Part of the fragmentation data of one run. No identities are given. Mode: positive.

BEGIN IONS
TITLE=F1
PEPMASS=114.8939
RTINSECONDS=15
79.054 100
72.080 93
96.081 61
69.070 47
74.060 31
END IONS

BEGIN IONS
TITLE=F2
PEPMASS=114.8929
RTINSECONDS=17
72.080 100
79.054 100
96.081 66
84.093 23
END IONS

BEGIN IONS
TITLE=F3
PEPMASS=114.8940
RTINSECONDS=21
72.081 100
96.080 84
79.054 80
97.064 33
END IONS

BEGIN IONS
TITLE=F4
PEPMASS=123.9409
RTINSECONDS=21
83.060 100
80.049 62
82.052 57
111.991 36
63.073 33
END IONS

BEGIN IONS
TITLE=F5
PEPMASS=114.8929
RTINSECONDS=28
72.081 100
79.054 96
96.081 62
69.070 48
74.060 31
END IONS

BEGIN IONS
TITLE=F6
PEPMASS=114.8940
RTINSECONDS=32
79.054 100
72.081 90
96.081 69
69.070 67
91.057 45
74.060 30
END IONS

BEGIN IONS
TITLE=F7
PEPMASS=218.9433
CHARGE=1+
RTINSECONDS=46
136.940 100
118.086 15
84.957 7
85.017 6
60.003 6
59.087 6
62.080 6
END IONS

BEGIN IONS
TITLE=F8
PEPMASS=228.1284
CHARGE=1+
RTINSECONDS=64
114.066 100
115.069 73
115.063 19
104.992 3
86.071 3
END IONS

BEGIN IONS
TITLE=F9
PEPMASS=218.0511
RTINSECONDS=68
136.048 100
158.030 18
173.477 14
130.193 4
149.403 4
68.259 4
202.964 4
51.210 4
83.330 4
140.619 4
87.801 4
END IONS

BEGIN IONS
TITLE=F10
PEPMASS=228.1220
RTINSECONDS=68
114.066 100
115.069 77
115.063 17
86.071 4
104.992 3
87.074 2
END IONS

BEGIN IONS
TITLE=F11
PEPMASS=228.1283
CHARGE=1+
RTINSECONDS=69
114.066 100
115.069 75
115.063 19
86.071 4
104.992 3
END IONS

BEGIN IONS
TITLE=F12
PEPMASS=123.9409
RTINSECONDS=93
83.060 100
80.049 52
82.052 46
82.945 33
96.044 31
98.052 30
113.975 26
END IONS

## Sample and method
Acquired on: Thermo Fusion
Run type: standard
Material: metabolite standards
Method: positive ion mode
Dataset: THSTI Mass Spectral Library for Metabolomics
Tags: metabolomics, standards
